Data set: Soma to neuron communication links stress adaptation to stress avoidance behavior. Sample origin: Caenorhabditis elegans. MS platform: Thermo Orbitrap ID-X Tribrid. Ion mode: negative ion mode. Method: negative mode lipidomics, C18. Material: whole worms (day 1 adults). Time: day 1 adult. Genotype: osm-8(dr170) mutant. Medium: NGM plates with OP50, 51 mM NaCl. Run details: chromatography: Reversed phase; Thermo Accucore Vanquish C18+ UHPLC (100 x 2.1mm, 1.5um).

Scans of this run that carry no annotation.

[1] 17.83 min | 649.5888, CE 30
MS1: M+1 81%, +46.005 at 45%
90.6564 46;
96.6706 55;
96.6979 46;
100.9336 100;
102.9490 45;
159.6319 51

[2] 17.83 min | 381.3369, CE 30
381.3377 100;
1015.7596 33;
5058.8906 40

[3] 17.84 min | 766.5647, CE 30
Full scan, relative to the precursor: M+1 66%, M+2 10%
97.0217 8;
100.9334 100;
105.3424 8;
105.3656 9;
124.1721 8;
150.7346 9;
158.9749 59

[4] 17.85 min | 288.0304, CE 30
59.0138 100;
185.9623 6;
203.9732 12;
227.9732 14;
228.9801 4

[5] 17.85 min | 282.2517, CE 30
139.0192 7;
201.0262 12;
231.0534 8;
279.7132 6;
282.2515 100

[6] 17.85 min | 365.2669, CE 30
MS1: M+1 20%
61.9884 16;
108.0715 14;
229.8598 15;
283.2639 100

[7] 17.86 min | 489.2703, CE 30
59.0140 100;
87.0079 80;
164.0130 86;
407.8189 87

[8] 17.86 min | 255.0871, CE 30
173.0468 100

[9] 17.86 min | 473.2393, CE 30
58.9287 26;
59.0139 100;
97.9374 29

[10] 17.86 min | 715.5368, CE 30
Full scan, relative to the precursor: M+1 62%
75.2275 37;
86.3085 41;
193.7078 44;
669.6224 100;
687.5956 38

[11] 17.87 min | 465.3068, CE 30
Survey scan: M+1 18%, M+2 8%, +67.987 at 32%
59.0138 100;
114.0544 11;
405.2856 33

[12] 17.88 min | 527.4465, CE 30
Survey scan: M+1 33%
59.0139 5;
61.9884 8;
121.0292 8;
223.8661 5;
399.8738 6;
527.4471 100

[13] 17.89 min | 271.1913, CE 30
71.0393 47;
87.0091 62;
130.8862 52;
152.0845 44;
180.9786 53;
183.1022 65;
227.1306 49;
271.1931 100

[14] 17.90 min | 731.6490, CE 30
273.2701 19;
281.2487 45;
283.2661 53;
561.4025 20;
671.6369 100

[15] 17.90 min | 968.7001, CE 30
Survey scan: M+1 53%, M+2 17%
100.9337 11;
141.0169 100;
646.6099 22;
664.6236 16;
826.6790 36;
827.6844 15;
848.6635 25

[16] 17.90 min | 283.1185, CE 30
201.0255 100

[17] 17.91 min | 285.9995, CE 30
59.0138 100;
160.9066 19;
233.1749 17

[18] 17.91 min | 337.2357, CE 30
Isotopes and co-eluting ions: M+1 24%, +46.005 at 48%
138.8476 20;
156.0843 20;
255.2028 28;
255.2316 100;
302.2747 23;
337.2368 28

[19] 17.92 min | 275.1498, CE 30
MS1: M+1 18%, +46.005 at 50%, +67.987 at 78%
50.0144 27;
59.0136 64;
275.1534 100

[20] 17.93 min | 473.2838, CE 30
51.0143 9;
59.0138 40;
59.9313 10;
86.9299 11;
134.9698 10;
171.8422 9;
257.9191 10;
328.2979 9;
473.2804 100

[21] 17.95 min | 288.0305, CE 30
59.0138 100;
185.9617 5;
203.9731 11;
227.9732 14;
228.9804 5

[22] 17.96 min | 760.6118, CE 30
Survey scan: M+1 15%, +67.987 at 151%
156.9011 28;
176.9517 25;
281.2493 100;
282.2531 84;
309.2819 44;
310.2894 27;
475.3365 26;
760.6110 51

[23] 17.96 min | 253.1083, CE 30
97.0659 24;
171.1037 28;
209.1542 100

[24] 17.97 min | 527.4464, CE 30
61.9885 9;
121.0300 5;
527.4476 100

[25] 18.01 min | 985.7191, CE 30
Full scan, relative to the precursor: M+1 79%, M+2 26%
121.9462 17;
141.0171 100;
373.9232 20;
829.6846 25;
925.1252 20

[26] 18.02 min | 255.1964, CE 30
173.0452 13;
255.1977 100

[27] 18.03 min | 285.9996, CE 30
59.0140 100;
151.8554 26;
201.9800 43

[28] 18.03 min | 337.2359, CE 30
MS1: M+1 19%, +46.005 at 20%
59.0138 26;
61.9882 19;
153.0221 16;
217.0849 16;
255.2316 100

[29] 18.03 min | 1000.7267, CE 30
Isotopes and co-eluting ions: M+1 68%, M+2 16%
141.0168 84;
619.8252 62;
858.7004 100;
880.6925 71

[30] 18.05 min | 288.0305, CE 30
59.0138 100;
185.9633 4;
203.9733 12;
227.9733 15;
228.9806 4
